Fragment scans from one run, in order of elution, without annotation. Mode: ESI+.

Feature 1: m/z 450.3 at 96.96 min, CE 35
450.7:7 432.6:100 414.5:7 406.1:7 369.4:7 361.9:8 268.2:8 263.0:11 233.1:13 215.2:6 209.1:10 206.9:7 200.0:7 157.0:11

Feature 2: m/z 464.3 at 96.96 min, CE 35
446.2:5 364.1:5 332.8:18 233.1:100 215.1:21 197.1:4 187.2:3 173.1:5 159.0:3

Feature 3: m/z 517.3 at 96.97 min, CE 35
499.1:61 485.4:32 483.4:17 473.3:14 457.5:20 454.2:15 360.9:17 333.2:69 322.9:14 309.1:18 233.2:100 215.0:27 208.8:16 176.9:20

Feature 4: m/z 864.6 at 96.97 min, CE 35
847.4:100 846.6:21 803.2:3 759.3:6 745.3:6 689.8:7 679.2:7 671.4:8 650.5:5 520.1:7 485.1:3 396.9:6 392.3:4 265.0:4

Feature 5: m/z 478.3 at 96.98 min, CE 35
460.3:9 442.3:3 432.7:2 419.3:3 394.0:2 378.1:5 332.8:14 233.0:100 215.1:19 197.0:4 191.1:5 173.0:4 153.2:3 144.9:2

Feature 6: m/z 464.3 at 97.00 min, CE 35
446.6:4 364.0:4 332.8:18 233.1:100 215.0:20 191.2:2 187.3:2 173.0:4 171.1:2 153.0:3

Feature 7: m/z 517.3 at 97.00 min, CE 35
499.4:52 489.0:8 471.4:12 470.0:9 457.3:15 357.2:11 332.7:45 296.2:19 268.4:14 233.1:100 214.9:24 195.2:12 187.1:14 178.9:15

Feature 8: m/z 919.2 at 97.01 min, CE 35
581.2:2 287.0:100

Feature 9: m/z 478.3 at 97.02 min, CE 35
460.4:10 459.6:11 443.3:3 377.7:4 337.4:4 332.8:15 233.0:100 215.2:22 205.2:4 197.1:3 187.0:3 173.0:5 153.0:4 141.1:3

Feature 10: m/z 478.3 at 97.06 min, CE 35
460.3:7 404.1:2 378.2:4 332.8:13 233.0:100 215.1:18 197.1:8 187.1:6 173.0:3 159.1:3 153.1:6 144.9:2

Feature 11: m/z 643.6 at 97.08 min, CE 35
628.0:6 625.4:17 612.4:6 584.9:6 576.5:8 525.6:11 495.2:8 475.2:6 451.3:8 355.4:6 349.4:6 336.3:31 335.4:100 309.3:10

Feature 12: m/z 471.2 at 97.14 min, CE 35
453.3:35 439.2:23 429.8:28 413.4:15 411.3:11 389.2:10 371.1:100 323.2:7 311.1:7 283.0:8 233.2:50 218.0:7 215.2:18 173.1:13

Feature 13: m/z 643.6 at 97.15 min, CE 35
625.4:27 599.5:5 525.4:4 511.3:4 502.1:4 497.5:5 438.5:4 393.3:4 383.2:4 337.5:4 336.4:49 335.4:100 308.5:6 298.2:5

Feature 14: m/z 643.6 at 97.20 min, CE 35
626.3:10 625.4:21 607.7:3 599.7:5 594.6:4 586.4:4 583.4:4 567.1:5 511.5:4 463.0:5 449.2:7 336.5:14 335.4:100 308.5:6

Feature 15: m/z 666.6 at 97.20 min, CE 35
650.6:29 649.6:100 649.0:36 621.4:39 609.2:31 607.5:30 600.3:27 551.1:20 532.1:18 421.0:26 415.3:58 401.3:18 397.3:18 392.5:19

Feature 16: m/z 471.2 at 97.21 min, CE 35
453.6:14 452.9:14 413.5:8 397.4:9 371.1:100 369.2:12 313.2:9 291.3:8 232.9:40 217.9:9 215.2:16 210.6:10 203.1:9 153.0:8

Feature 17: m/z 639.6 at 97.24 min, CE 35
621.3:100 611.5:20 605.4:6 604.1:8 592.0:9 406.8:37 405.8:6 389.3:80 387.2:27 371.2:27 369.3:14 279.3:7 205.0:12 201.3:8

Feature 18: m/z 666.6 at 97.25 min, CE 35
650.3:29 649.3:100 631.2:17 621.5:18 611.4:21 607.5:27 578.3:13 565.4:11 535.4:23 505.2:12 433.1:13 429.2:18 389.4:20 387.3:14

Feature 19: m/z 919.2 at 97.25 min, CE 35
287.0:100

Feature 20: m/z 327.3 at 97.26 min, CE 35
310.2:100 300.2:4 292.1:4 286.2:58 285.2:6 284.2:3 282.2:10 270.3:6 268.2:26 250.1:7 242.1:5 228.1:6 214.2:5 213.1:4

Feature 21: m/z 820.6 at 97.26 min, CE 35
813.7:3 803.3:100 760.5:3 729.8:3 718.6:5 693.4:3 683.7:3 635.2:4 564.8:4 521.5:3 520.7:4 440.7:3 377.4:3 353.2:3

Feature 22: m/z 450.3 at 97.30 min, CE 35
432.2:100 422.3:59 419.3:29 393.4:44 372.1:27 362.6:60 355.2:32 348.4:59 345.1:33 332.6:96 296.4:30 288.2:27 233.3:63 200.7:33

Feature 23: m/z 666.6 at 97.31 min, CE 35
649.4:100 635.6:17 631.3:16 608.4:20 607.6:11 573.8:9 553.1:11 547.2:11 521.2:17 419.4:17 417.4:17 397.5:10 297.1:14 255.1:15

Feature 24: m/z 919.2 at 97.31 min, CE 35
625.1:3 287.1:100

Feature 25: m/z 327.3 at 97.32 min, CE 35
310.1:85 300.4:3 287.3:8 286.2:100 285.4:10 284.2:6 282.3:7 270.2:12 268.2:38 260.2:4 250.2:4 242.2:4 228.0:6 214.1:4

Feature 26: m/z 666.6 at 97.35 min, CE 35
666.5:26 650.1:43 649.3:100 648.3:69 617.2:54 613.4:43 610.4:60 609.6:31 606.6:22 593.0:27 579.9:25 554.5:28 553.5:34 271.3:22

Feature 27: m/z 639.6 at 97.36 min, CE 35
621.4:71 611.6:50 579.3:16 563.1:12 443.2:9 406.8:68 389.4:100 387.1:43 371.1:15 369.3:22 335.2:11 232.9:11 219.2:10 190.9:16

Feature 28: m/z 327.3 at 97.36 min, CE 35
310.2:45 309.3:4 300.3:4 287.3:6 286.2:100 285.4:9 284.2:6 282.3:4 271.2:4 270.2:11 269.1:3 268.2:39 260.2:4 242.1:3

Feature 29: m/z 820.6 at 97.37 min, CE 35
803.3:100 774.3:3 763.6:3 759.2:3 732.6:3 715.4:2 635.1:7 567.1:3 549.5:3 529.4:2 495.5:4 468.7:3 397.3:3 396.5:3

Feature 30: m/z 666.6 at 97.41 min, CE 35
666.4:25 648.5:42 638.0:17 630.7:17 620.3:50 610.4:100 609.4:33 585.5:18 578.7:22 554.4:26 553.2:23 536.7:17 474.4:16 431.5:16

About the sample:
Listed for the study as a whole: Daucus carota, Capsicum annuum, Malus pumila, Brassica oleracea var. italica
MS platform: LTQ-FT (Thermo Fisher Scientific)
Sample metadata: organism: Daucus carota; isolate: KDRI2022_SE62_KP004; tissue: root
Title: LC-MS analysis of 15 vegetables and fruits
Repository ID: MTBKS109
